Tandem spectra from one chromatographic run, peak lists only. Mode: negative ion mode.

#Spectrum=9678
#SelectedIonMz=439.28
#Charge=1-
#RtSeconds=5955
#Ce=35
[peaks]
(225.22,13%)
(237.23,8%)
(242.38,9%)
(243.20,7%)
(252.99,18%)
(271.49,8%)
(272.98,13%)
(377.65,9%)
(379.39,9%)
(383.24,15%)
(384.39,16%)
(393.55,9%)
(395.28,73%)
(401.34,8%)
(408.48,9%)
(411.48,19%)
(420.60,67%)
(421.37,100%)

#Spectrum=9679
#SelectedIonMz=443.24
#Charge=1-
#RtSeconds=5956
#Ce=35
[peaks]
(179.19,10%)
(190.30,5%)
(214.91,9%)
(317.21,4%)
(338.10,4%)
(354.10,7%)
(356.16,11%)
(384.45,5%)
(387.40,100%)
(388.37,33%)
(389.41,9%)
(397.98,17%)
(399.58,9%)
(407.43,5%)
(408.33,9%)
(416.88,11%)
(425.36,17%)
(426.19,10%)

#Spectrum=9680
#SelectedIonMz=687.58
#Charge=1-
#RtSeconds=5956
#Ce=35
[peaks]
(324.47,3%)
(380.94,2%)
(429.22,2%)
(525.14,3%)
(553.12,3%)
(578.55,2%)
(581.15,4%)
(641.78,2%)
(642.66,9%)
(643.76,100%)
(645.31,6%)
(646.11,2%)
(646.87,2%)
(648.42,2%)
(671.36,16%)
(672.33,18%)
(673.09,2%)
(674.32,8%)

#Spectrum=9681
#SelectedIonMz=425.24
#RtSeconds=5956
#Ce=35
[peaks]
(173.06,10%)
(241.08,7%)
(277.52,6%)
(327.32,28%)
(335.32,24%)
(353.28,23%)
(355.36,6%)
(357.38,7%)
(365.23,5%)
(371.12,5%)
(373.44,6%)
(379.29,81%)
(381.54,22%)
(389.58,12%)
(395.46,13%)
(407.21,100%)
(408.04,15%)
(409.32,6%)

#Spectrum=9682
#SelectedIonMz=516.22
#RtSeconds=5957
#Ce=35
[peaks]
(207.01,6%)
(241.33,4%)
(261.28,4%)
(265.19,9%)
(432.89,4%)
(443.81,5%)
(454.87,4%)
(470.17,100%)
(471.55,7%)
(474.33,3%)
(479.10,7%)
(479.92,6%)
(498.50,50%)
(499.40,13%)
(501.36,19%)
(506.91,4%)
(511.92,7%)
(516.33,4%)

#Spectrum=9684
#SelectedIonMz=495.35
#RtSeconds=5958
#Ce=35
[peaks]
(229.18,3%)
(240.90,3%)
(243.07,2%)
(267.10,3%)
(431.11,100%)
(433.33,12%)
(434.72,2%)
(437.36,3%)
(449.43,2%)
(451.32,3%)
(457.29,3%)
(459.09,3%)
(476.36,9%)
(477.38,21%)
(478.50,3%)
(479.27,10%)
(480.32,4%)
(481.29,3%)

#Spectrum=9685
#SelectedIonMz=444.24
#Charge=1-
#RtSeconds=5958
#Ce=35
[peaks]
(235.13,5%)
(260.40,7%)
(335.42,8%)
(354.44,8%)
(356.30,11%)
(376.11,11%)
(387.46,100%)
(388.58,31%)
(389.33,8%)
(390.48,16%)
(400.11,17%)
(407.42,7%)
(414.64,12%)
(415.62,6%)
(416.86,9%)
(425.51,45%)
(426.45,30%)
(427.06,5%)

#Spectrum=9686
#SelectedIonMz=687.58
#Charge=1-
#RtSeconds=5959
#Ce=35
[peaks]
(255.39,2%)
(295.04,2%)
(381.53,3%)
(411.46,1%)
(439.35,1%)
(463.28,1%)
(577.49,1%)
(579.11,8%)
(581.16,15%)
(597.61,1%)
(643.66,100%)
(653.10,3%)
(653.71,1%)
(671.06,22%)
(671.97,11%)

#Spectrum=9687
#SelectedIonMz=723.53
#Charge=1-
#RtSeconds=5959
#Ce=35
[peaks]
(315.13,34%)
(387.39,100%)
(403.36,19%)
(405.18,27%)
(555.26,20%)
(592.40,30%)
(623.52,24%)
(651.68,40%)
(654.67,23%)
(663.71,52%)
(667.48,17%)
(676.94,53%)
(679.30,33%)
(687.37,20%)
(703.77,16%)
(705.39,75%)
(706.46,57%)
(723.33,54%)

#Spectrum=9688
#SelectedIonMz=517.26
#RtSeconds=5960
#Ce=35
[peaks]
(171.22,2%)
(261.10,5%)
(348.92,5%)
(387.30,4%)
(441.55,2%)
(454.31,2%)
(459.58,4%)
(461.56,9%)
(463.47,100%)
(465.08,3%)
(470.10,5%)
(471.29,6%)
(472.46,10%)
(473.52,5%)
(474.81,3%)
(499.32,23%)
(510.06,4%)
(511.26,12%)

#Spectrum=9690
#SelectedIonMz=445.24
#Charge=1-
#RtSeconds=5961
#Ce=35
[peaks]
(259.34,11%)
(271.33,8%)
(329.76,9%)
(341.17,9%)
(353.34,22%)
(360.43,7%)
(373.14,7%)
(376.92,9%)
(381.12,100%)
(385.23,8%)
(388.44,28%)
(389.45,44%)
(390.22,11%)
(401.52,21%)
(409.59,8%)
(426.41,18%)
(427.44,32%)
(428.38,9%)

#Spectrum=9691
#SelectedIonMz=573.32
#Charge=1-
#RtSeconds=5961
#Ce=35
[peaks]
(339.49,2%)
(430.33,1%)
(433.29,2%)
(444.15,1%)
(445.25,1%)
(461.62,1%)
(489.22,1%)
(498.93,1%)
(519.52,100%)
(529.24,8%)
(537.59,2%)
(550.24,3%)
(554.59,3%)
(555.66,9%)
(556.39,4%)
(565.05,1%)

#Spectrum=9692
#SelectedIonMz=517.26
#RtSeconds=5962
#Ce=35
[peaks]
(252.93,5%)
(265.33,3%)
(267.04,6%)
(379.53,9%)
(405.11,6%)
(414.98,8%)
(437.07,3%)
(454.63,4%)
(460.24,5%)
(461.40,15%)
(463.40,100%)
(471.10,17%)
(475.68,23%)
(489.11,6%)
(499.21,30%)
(501.42,6%)
(511.14,4%)
(517.11,11%)

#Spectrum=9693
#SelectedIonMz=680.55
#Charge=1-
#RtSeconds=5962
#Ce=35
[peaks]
(396.32,13%)
(411.93,30%)
(433.26,12%)
(465.38,15%)
(468.17,17%)
(483.73,10%)
(538.37,16%)
(568.76,11%)
(569.46,18%)
(600.77,30%)
(606.06,21%)
(612.33,18%)
(626.01,16%)
(634.26,14%)
(636.21,15%)
(661.93,100%)
(662.98,33%)
(674.86,25%)

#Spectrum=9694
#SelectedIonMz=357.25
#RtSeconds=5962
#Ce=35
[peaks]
(156.86,1%)
(171.19,4%)
(184.99,3%)
(187.04,5%)
(201.16,1%)
(263.31,3%)
(271.25,2%)
(285.10,2%)
(299.37,2%)
(311.21,3%)
(313.36,3%)
(321.41,3%)
(323.20,4%)
(325.31,2%)
(339.26,100%)
(341.33,11%)
(356.98,1%)

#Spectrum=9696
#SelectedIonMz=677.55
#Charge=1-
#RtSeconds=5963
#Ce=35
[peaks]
(343.17,15%)
(421.58,18%)
(448.31,21%)
(525.13,21%)
(526.76,12%)
(565.66,17%)
(603.49,13%)
(608.72,18%)
(613.58,19%)
(619.74,23%)
(620.58,44%)
(623.37,30%)
(630.82,100%)
(633.43,83%)
(641.59,36%)
(648.16,44%)
(659.14,63%)
(659.86,29%)

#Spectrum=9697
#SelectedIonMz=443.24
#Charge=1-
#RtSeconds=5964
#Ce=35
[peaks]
(277.75,8%)
(337.17,10%)
(339.46,8%)
(353.43,16%)
(382.46,18%)
(387.39,100%)
(388.41,11%)
(389.37,17%)
(397.51,10%)
(398.40,11%)
(399.44,13%)
(406.84,9%)
(407.54,16%)
(415.72,8%)
(424.64,20%)
(425.47,15%)
(426.50,8%)
(427.65,12%)

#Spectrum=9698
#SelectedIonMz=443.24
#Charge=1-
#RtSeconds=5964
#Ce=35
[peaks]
(241.31,6%)
(271.28,13%)
(318.82,7%)
(353.36,10%)
(357.28,7%)
(381.20,100%)
(383.07,10%)
(387.36,19%)
(388.50,42%)
(389.39,16%)
(390.46,11%)
(400.57,7%)
(401.39,11%)
(407.31,11%)
(409.54,16%)
(411.00,6%)
(427.08,37%)
(427.89,10%)

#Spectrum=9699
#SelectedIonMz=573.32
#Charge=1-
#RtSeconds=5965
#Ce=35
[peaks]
(380.45,1%)
(401.54,1%)
(429.22,3%)
(443.01,3%)
(487.18,1%)
(519.50,100%)
(527.28,4%)
(529.12,10%)
(530.70,3%)
(535.33,1%)
(537.58,1%)
(538.47,1%)
(554.96,9%)
(555.67,4%)
(558.42,2%)

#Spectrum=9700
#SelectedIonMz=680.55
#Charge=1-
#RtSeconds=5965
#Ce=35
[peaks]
(421.13,26%)
(424.54,7%)
(495.25,18%)
(548.55,8%)
(599.64,15%)
(602.01,15%)
(605.70,8%)
(607.63,11%)
(612.09,12%)
(631.71,6%)
(634.13,11%)
(634.74,8%)
(637.10,25%)
(644.56,15%)
(661.75,21%)
(662.49,100%)
(663.16,16%)
(680.75,15%)

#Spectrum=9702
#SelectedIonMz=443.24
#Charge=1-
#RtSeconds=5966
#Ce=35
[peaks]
(169.08,11%)
(229.17,13%)
(307.19,10%)
(313.32,21%)
(321.29,12%)
(325.75,10%)
(337.39,29%)
(353.48,71%)
(371.24,22%)
(387.45,100%)
(389.54,22%)
(397.35,13%)
(399.36,36%)
(407.44,32%)
(422.99,11%)
(424.49,23%)
(425.40,54%)
(426.20,12%)

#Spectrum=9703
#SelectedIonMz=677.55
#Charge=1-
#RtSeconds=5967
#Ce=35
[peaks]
(255.42,12%)
(347.30,13%)
(409.10,20%)
(410.78,15%)
(470.38,24%)
(477.02,17%)
(509.70,25%)
(547.47,24%)
(613.06,22%)
(617.69,15%)
(631.15,50%)
(633.44,19%)
(634.24,11%)
(641.42,16%)
(658.06,19%)
(659.26,100%)
(660.03,44%)
(677.61,15%)

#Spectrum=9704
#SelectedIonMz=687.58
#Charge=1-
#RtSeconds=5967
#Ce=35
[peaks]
(417.16,1%)
(581.15,1%)
(589.66,1%)
(642.59,100%)
(644.50,2%)
(652.72,2%)
(669.56,1%)
(670.45,3%)

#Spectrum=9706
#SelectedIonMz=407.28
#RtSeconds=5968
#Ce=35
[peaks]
(389.36,100%)

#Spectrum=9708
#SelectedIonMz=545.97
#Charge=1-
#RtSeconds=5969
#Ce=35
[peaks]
(334.10,1%)
(459.28,1%)
(481.10,13%)
(482.14,100%)
(500.62,1%)
(501.42,1%)
(502.29,5%)
(517.22,2%)
(527.38,7%)
(528.54,2%)

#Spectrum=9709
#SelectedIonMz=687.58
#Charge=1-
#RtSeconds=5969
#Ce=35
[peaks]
(581.11,2%)
(624.54,1%)
(627.40,2%)
(641.79,16%)
(642.77,100%)
(670.38,3%)
(673.34,4%)

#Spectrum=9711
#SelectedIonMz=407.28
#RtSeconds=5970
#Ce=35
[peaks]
(389.37,100%)

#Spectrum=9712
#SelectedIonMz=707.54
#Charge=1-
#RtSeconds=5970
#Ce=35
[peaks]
(298.61,24%)
(299.41,98%)
(377.26,10%)
(387.60,9%)
(452.58,17%)
(537.10,31%)
(633.81,8%)
(639.31,9%)
(645.15,14%)
(653.67,24%)
(661.09,59%)
(669.51,26%)
(670.55,21%)
(671.42,10%)
(677.89,18%)
(689.40,100%)
(690.30,85%)
(693.18,10%)

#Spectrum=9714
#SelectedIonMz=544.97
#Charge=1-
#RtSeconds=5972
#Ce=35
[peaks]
(332.27,1%)
(445.66,1%)
(481.10,12%)
(482.05,100%)
(491.45,4%)
(501.31,5%)
(502.30,6%)
(504.79,1%)
(509.26,2%)
(527.50,6%)
(528.68,2%)
(541.21,2%)

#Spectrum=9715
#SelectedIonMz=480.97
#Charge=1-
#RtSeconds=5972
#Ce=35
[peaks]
(168.94,39%)
(214.99,1%)
(219.05,25%)
(219.86,2%)
(231.11,4%)
(269.03,4%)
(280.98,100%)
(282.06,5%)
(331.09,76%)
(332.10,4%)
(435.48,7%)
(437.62,1%)
(449.67,4%)
(450.44,1%)
(463.45,6%)
(464.53,2%)
(481.11,15%)

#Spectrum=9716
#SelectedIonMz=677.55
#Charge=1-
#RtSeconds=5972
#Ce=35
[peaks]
(390.18,21%)
(468.46,20%)
(535.70,17%)
(539.24,78%)
(564.64,20%)
(597.20,16%)
(606.39,32%)
(614.15,22%)
(620.37,17%)
(624.36,39%)
(632.05,51%)
(632.65,37%)
(634.40,36%)
(641.21,22%)
(642.66,18%)
(659.70,76%)
(660.48,100%)
(668.64,20%)

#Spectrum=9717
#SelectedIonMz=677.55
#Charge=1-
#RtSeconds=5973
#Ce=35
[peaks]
(271.42,43%)
(393.47,33%)
(429.30,23%)
(468.18,61%)
(576.03,28%)
(598.15,20%)
(610.97,48%)
(614.04,24%)
(615.54,45%)
(616.89,54%)
(619.86,37%)
(625.37,27%)
(633.53,95%)
(635.44,55%)
(656.86,26%)
(661.00,87%)
(661.64,100%)
(664.58,55%)

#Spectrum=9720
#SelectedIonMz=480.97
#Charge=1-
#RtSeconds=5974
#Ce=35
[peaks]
(168.98,37%)
(169.89,1%)
(213.03,1%)
(219.06,28%)
(230.97,5%)
(269.06,2%)
(281.10,100%)
(282.03,10%)
(331.12,56%)
(332.08,4%)
(413.89,2%)
(435.30,7%)
(437.73,1%)
(449.50,3%)
(463.40,12%)
(464.43,3%)
(465.56,1%)
(480.96,11%)

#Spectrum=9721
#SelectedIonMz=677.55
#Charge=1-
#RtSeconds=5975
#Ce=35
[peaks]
(347.28,19%)
(408.98,11%)
(423.25,8%)
(548.21,15%)
(586.12,21%)
(597.29,13%)
(610.29,17%)
(615.48,100%)
(618.87,10%)
(623.65,12%)
(632.17,24%)
(634.15,22%)
(650.48,15%)
(659.97,98%)
(660.64,16%)
(661.86,9%)
(664.92,17%)
(675.74,22%)

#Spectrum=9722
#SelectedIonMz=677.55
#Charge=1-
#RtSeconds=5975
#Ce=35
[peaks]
(255.47,7%)
(271.52,15%)
(411.09,15%)
(427.02,21%)
(467.43,6%)
(568.04,6%)
(599.38,10%)
(605.65,9%)
(618.30,16%)
(621.93,6%)
(633.01,6%)
(633.76,11%)
(635.68,17%)
(643.22,31%)
(651.01,7%)
(661.48,100%)
(663.56,6%)
(664.49,7%)

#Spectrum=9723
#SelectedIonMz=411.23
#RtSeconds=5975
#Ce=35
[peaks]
(208.99,5%)
(279.21,6%)
(281.37,25%)
(310.89,4%)
(320.89,3%)
(339.37,67%)
(341.27,4%)
(349.55,7%)
(352.99,5%)
(357.34,39%)
(365.55,8%)
(367.35,19%)
(375.15,7%)
(384.23,4%)
(390.29,6%)
(392.26,100%)
(393.31,56%)
(395.09,16%)

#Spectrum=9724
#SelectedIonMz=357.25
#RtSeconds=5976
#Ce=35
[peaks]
(171.28,1%)
(187.13,3%)
(199.13,2%)
(229.24,1%)
(261.07,1%)
(263.36,2%)
(299.53,1%)
(302.81,1%)
(311.08,2%)
(313.35,6%)
(321.28,1%)
(339.36,100%)
(340.49,2%)
(341.40,13%)

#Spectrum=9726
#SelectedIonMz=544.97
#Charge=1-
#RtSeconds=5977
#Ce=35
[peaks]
(481.06,100%)

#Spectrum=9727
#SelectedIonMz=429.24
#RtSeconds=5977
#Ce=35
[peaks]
(160.57,12%)
(176.81,7%)
(179.07,7%)
(210.83,7%)
(263.30,16%)
(273.19,12%)
(325.18,10%)
(339.32,94%)
(341.46,100%)
(343.30,27%)
(357.48,19%)
(382.58,9%)
(385.28,12%)
(393.34,14%)
(407.50,11%)
(410.81,19%)
(411.53,38%)
(413.10,14%)

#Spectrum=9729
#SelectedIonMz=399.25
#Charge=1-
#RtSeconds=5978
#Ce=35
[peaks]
(251.34,8%)
(253.16,5%)
(277.50,3%)
(325.49,22%)
(327.33,7%)
(337.20,5%)
(339.48,5%)
(341.51,6%)
(343.38,12%)
(345.23,15%)
(351.72,5%)
(353.23,8%)
(355.15,39%)
(363.05,16%)
(364.10,19%)
(376.03,4%)
(381.15,50%)
(381.97,100%)

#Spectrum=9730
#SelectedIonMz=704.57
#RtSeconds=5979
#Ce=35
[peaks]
(282.66,12%)
(449.53,14%)
(452.12,45%)
(454.97,12%)
(465.46,16%)
(480.79,15%)
(520.74,13%)
(636.09,12%)
(650.43,24%)
(657.70,46%)
(658.46,23%)
(668.46,45%)
(669.52,28%)
(685.56,48%)
(686.62,60%)
(687.69,100%)
(688.78,26%)
(689.78,15%)

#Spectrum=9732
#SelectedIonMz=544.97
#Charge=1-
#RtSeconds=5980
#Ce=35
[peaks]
(481.08,100%)
(500.48,1%)

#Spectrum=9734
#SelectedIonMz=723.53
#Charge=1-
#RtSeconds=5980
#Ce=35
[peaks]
(286.14,16%)
(297.38,10%)
(315.30,31%)
(387.30,65%)
(405.48,13%)
(507.30,19%)
(555.55,19%)
(589.44,15%)
(601.45,17%)
(624.52,12%)
(636.93,16%)
(651.54,12%)
(669.57,11%)
(687.66,13%)
(694.94,23%)
(705.27,100%)
(706.09,73%)
(719.72,53%)

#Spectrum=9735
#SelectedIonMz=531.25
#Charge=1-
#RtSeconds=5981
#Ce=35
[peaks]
(201.15,10%)
(242.98,12%)
(267.32,10%)
(285.10,17%)
(397.10,10%)
(403.31,14%)
(461.53,14%)
(475.32,17%)
(477.25,11%)
(481.06,10%)
(485.30,20%)
(488.10,8%)
(495.45,18%)
(496.33,100%)
(499.71,9%)
(512.75,12%)
(513.61,78%)
(514.37,27%)

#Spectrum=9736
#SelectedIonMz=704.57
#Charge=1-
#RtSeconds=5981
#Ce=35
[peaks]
(389.32,14%)
(448.31,26%)
(449.25,42%)
(454.95,15%)
(479.13,18%)
(530.15,16%)
(544.83,26%)
(559.00,23%)
(630.24,19%)
(642.94,21%)
(658.31,66%)
(658.96,18%)
(668.54,66%)
(669.48,28%)
(685.79,100%)
(686.65,32%)
(687.53,16%)
(688.82,96%)

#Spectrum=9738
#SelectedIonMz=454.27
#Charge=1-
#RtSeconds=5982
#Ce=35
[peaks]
(407.58,25%)
(408.35,100%)
(436.18,7%)

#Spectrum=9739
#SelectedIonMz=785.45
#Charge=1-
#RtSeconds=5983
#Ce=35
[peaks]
(306.69,1%)
(439.36,4%)
(440.17,2%)
(454.25,100%)
(455.17,45%)
(455.77,1%)
(527.06,2%)
(545.02,1%)
(610.67,1%)
(739.59,3%)
(740.61,5%)
(741.78,4%)
(742.60,2%)
(748.61,17%)
(749.79,23%)
(767.24,8%)
(768.22,3%)
(776.12,1%)

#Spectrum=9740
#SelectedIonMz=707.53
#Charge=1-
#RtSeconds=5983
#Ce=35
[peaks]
(291.12,12%)
(299.25,71%)
(339.14,11%)
(385.34,26%)
(454.13,14%)
(487.71,13%)
(491.19,12%)
(609.83,24%)
(616.18,20%)
(643.06,24%)
(645.29,14%)
(653.46,76%)
(656.86,18%)
(661.17,97%)
(663.67,41%)
(688.85,52%)
(689.59,100%)
(690.53,16%)

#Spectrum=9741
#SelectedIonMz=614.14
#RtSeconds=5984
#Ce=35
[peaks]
(358.40,22%)
(484.27,23%)
(501.53,39%)
(515.23,20%)
(527.37,23%)
(529.38,48%)
(540.70,66%)
(546.42,94%)
(551.59,20%)
(552.46,27%)
(555.21,53%)
(557.28,31%)
(569.71,25%)
(572.62,24%)
(595.92,100%)
(596.72,52%)
(597.62,27%)
(599.31,21%)

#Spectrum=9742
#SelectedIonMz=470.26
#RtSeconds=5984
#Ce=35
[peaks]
(141.95,1%)
(214.91,3%)
(396.16,2%)
(424.22,4%)
(426.33,100%)
(434.00,1%)
(451.27,46%)
(452.39,19%)
(453.39,7%)
(455.39,3%)
(460.46,1%)

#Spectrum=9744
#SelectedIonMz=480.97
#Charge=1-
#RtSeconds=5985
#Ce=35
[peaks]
(169.03,43%)
(219.01,21%)
(231.09,8%)
(268.95,2%)
(281.09,100%)
(281.98,6%)
(331.04,55%)
(331.93,3%)
(362.10,4%)
(419.64,2%)
(434.52,9%)
(435.37,5%)
(437.44,2%)
(449.42,6%)
(462.38,2%)
(463.40,9%)
(464.27,2%)
(480.70,2%)

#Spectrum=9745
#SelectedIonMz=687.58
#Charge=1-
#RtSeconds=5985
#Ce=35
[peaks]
(432.77,1%)
(619.41,2%)
(638.73,2%)
(641.68,100%)
(642.38,1%)
(654.32,1%)
(669.28,2%)
(670.89,2%)
(672.27,1%)
(687.42,1%)

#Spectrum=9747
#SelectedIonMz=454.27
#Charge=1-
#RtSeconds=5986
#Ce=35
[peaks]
(407.46,12%)
(408.37,100%)
(435.39,2%)
(436.19,4%)

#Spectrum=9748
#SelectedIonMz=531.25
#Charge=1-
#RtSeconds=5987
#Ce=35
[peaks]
(164.60,10%)
(243.06,6%)
(285.08,8%)
(304.61,6%)
(321.54,7%)
(323.11,10%)
(335.26,11%)
(369.31,9%)
(447.64,6%)
(459.99,9%)
(472.37,15%)
(481.00,6%)
(485.16,21%)
(490.45,6%)
(493.01,7%)
(496.37,100%)
(513.09,83%)
(514.02,22%)

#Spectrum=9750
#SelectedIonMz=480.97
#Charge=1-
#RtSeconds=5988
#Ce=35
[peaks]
(169.07,51%)
(219.07,22%)
(231.14,6%)
(280.98,100%)
(281.96,7%)
(331.11,85%)
(362.27,2%)
(407.69,2%)
(421.33,2%)
(434.50,11%)
(435.39,3%)
(436.37,2%)
(437.31,5%)
(449.25,2%)
(462.54,2%)
(463.40,7%)
(465.51,3%)
(481.25,4%)

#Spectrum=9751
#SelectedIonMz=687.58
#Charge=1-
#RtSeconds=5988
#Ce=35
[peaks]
(641.69,100%)
(669.37,4%)
(670.35,1%)
(671.21,1%)

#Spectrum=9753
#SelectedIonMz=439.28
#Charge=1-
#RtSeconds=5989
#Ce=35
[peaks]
(221.29,7%)
(265.11,11%)
(305.55,6%)
(323.50,12%)
(331.15,19%)
(335.19,6%)
(341.51,7%)
(349.33,8%)
(355.59,6%)
(367.39,25%)
(373.05,5%)
(377.59,16%)
(385.53,7%)
(393.12,20%)
(395.59,43%)
(403.28,18%)
(416.94,9%)
(421.27,100%)

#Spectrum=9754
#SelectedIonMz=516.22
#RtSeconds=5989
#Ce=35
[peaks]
(207.96,4%)
(213.20,4%)
(265.15,15%)
(282.28,3%)
(303.04,7%)
(386.63,6%)
(400.96,9%)
(407.40,6%)
(419.39,15%)
(428.17,7%)
(430.13,7%)
(452.43,10%)
(459.44,3%)
(470.26,100%)
(475.32,8%)
(479.12,8%)
(498.01,64%)
(498.86,18%)

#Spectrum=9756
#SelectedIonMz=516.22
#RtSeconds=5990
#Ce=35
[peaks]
(248.62,8%)
(255.21,10%)
(279.36,7%)
(289.12,5%)
(301.23,6%)
(391.05,8%)
(418.22,13%)
(470.38,100%)
(473.17,6%)
(474.37,13%)
(475.54,8%)
(478.25,5%)
(480.80,7%)
(497.63,5%)
(498.82,4%)
(500.70,8%)
(501.48,13%)
(513.83,9%)

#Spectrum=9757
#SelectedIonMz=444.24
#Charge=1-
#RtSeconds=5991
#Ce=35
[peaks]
(136.93,4%)
(285.20,5%)
(313.70,4%)
(336.51,7%)
(353.23,6%)
(354.63,6%)
(387.34,100%)
(388.34,25%)
(389.29,28%)
(390.34,11%)
(397.25,4%)
(399.30,21%)
(400.38,18%)
(407.38,17%)
(408.65,16%)
(415.45,12%)
(425.39,34%)
(426.29,12%)

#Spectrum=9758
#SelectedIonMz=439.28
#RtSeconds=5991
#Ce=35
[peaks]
(249.39,7%)
(269.26,8%)
(337.12,7%)
(342.03,11%)
(349.09,24%)
(354.18,7%)
(365.07,20%)
(367.28,16%)
(371.51,20%)
(381.43,18%)
(385.18,12%)
(393.21,19%)
(395.34,27%)
(403.32,24%)
(409.38,12%)
(420.76,10%)
(421.42,100%)
(422.38,6%)

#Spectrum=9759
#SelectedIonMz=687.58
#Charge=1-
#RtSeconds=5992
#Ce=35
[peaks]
(379.28,2%)
(381.21,3%)
(409.10,2%)
(471.33,2%)
(581.05,10%)
(582.06,2%)
(583.07,1%)
(627.70,3%)
(633.90,3%)
(642.16,2%)
(642.90,14%)
(643.71,100%)
(645.89,2%)
(653.41,2%)
(657.73,2%)
(671.74,5%)
(673.38,4%)
(682.37,2%)

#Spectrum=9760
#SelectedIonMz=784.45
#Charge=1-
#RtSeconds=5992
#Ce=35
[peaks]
(414.52,2%)
(439.43,9%)
(454.23,100%)
(455.22,51%)
(471.67,3%)
(537.47,2%)
(630.35,3%)
(633.34,2%)
(731.38,4%)
(739.21,8%)
(740.64,7%)
(741.66,6%)
(747.47,2%)
(748.63,8%)
(749.55,19%)
(767.13,16%)
(768.21,16%)
(770.01,3%)

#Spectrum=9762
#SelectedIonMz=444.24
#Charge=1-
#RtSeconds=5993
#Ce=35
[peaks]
(197.04,7%)
(228.36,8%)
(278.28,6%)
(343.26,6%)
(354.24,21%)
(384.52,6%)
(387.41,100%)
(388.34,54%)
(389.41,37%)
(390.43,10%)
(397.61,6%)
(399.33,6%)
(400.50,16%)
(408.39,13%)
(415.31,8%)
(425.24,8%)
(426.09,13%)
(427.10,32%)

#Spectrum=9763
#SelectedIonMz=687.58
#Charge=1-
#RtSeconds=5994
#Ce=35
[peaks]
(253.18,2%)
(405.28,2%)
(433.90,2%)
(535.15,3%)
(581.03,8%)
(592.13,4%)
(599.88,2%)
(600.58,1%)
(605.16,10%)
(621.37,2%)
(622.15,1%)
(632.52,2%)
(642.83,21%)
(643.73,100%)
(653.33,4%)
(670.98,6%)
(671.69,10%)
(673.39,9%)

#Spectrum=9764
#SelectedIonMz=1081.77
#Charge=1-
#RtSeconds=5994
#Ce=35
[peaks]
(498.42,4%)
(719.81,2%)
(730.89,3%)
(735.65,3%)
(749.23,4%)
(750.42,100%)
(751.47,54%)
(752.70,6%)
(755.61,2%)
(803.44,4%)
(884.44,2%)
(979.50,3%)
(1025.31,2%)
(1035.75,11%)
(1037.56,2%)
(1050.71,16%)
(1062.17,7%)
(1064.86,2%)

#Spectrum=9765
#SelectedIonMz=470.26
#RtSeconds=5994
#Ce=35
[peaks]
(396.55,1%)
(416.12,2%)
(424.11,2%)
(426.34,100%)
(450.63,3%)
(451.40,31%)
(452.33,15%)
(453.48,4%)
(454.41,1%)

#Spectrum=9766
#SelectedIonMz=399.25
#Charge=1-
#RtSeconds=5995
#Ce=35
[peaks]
(269.26,3%)
(282.97,3%)
(297.41,16%)
(313.62,3%)
(325.36,14%)
(327.41,8%)
(339.55,9%)
(343.33,17%)
(345.38,5%)
(353.43,5%)
(355.31,13%)
(363.14,8%)
(363.87,21%)
(369.25,3%)
(371.38,4%)
(379.24,6%)
(381.71,100%)
(382.47,3%)

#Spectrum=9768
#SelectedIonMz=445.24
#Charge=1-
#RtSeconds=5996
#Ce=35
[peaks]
(321.48,13%)
(335.24,7%)
(337.24,7%)
(353.45,32%)
(355.70,6%)
(356.41,8%)
(381.13,100%)
(388.29,71%)
(391.58,10%)
(399.31,12%)
(401.11,19%)
(407.32,13%)
(408.20,17%)
(409.35,24%)
(426.07,6%)
(427.17,50%)
(427.86,11%)
(429.36,11%)

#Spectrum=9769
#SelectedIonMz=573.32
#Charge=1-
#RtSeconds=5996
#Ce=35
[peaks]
(317.62,1%)
(389.82,2%)
(430.76,1%)
(458.58,2%)
(519.56,100%)
(526.17,2%)
(527.23,5%)
(528.99,7%)
(545.60,1%)
(554.44,2%)
(555.35,6%)
(556.29,2%)

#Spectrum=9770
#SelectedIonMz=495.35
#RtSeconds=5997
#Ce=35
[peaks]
(169.12,3%)
(241.02,2%)
(243.24,2%)
(321.34,4%)
(403.57,1%)
(421.62,1%)
(431.14,100%)
(433.21,2%)
(437.47,4%)
(448.77,2%)
(451.36,9%)
(457.33,5%)
(459.50,6%)
(477.40,27%)
(478.40,6%)
(479.24,9%)
(480.25,6%)
(495.11,5%)

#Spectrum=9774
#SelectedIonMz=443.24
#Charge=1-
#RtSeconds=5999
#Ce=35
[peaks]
(293.16,9%)
(313.55,13%)
(335.37,14%)
(337.48,8%)
(339.21,20%)
(353.32,52%)
(355.32,8%)
(367.84,7%)
(383.13,8%)
(387.50,100%)
(388.97,15%)
(397.12,25%)
(399.00,9%)
(407.43,46%)
(415.64,14%)
(424.76,18%)
(425.51,20%)
(439.43,10%)

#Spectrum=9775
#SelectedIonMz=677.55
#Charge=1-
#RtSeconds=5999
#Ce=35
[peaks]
(193.29,16%)
(211.30,16%)
(255.03,27%)
(377.14,21%)
(493.15,24%)
(509.75,13%)
(585.24,13%)
(609.34,29%)
(610.36,13%)
(617.48,15%)
(623.36,20%)
(631.03,49%)
(631.72,12%)
(633.08,32%)
(640.10,16%)
(641.34,48%)
(658.02,18%)
(659.31,100%)

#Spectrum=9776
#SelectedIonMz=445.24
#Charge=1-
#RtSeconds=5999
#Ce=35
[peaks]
(201.08,5%)
(289.18,5%)
(353.44,9%)
(376.83,6%)
(377.71,7%)
(381.10,100%)
(383.25,4%)
(387.59,7%)
(388.31,11%)
(389.23,10%)
(390.44,4%)
(399.12,11%)
(401.42,6%)
(407.40,9%)
(413.43,5%)
(426.55,7%)
(427.34,12%)
(439.23,9%)

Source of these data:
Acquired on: LTQ-FT (Thermo Fisher Scientific)
This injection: a blank or control run
Title: LC-MS analysis of parsley
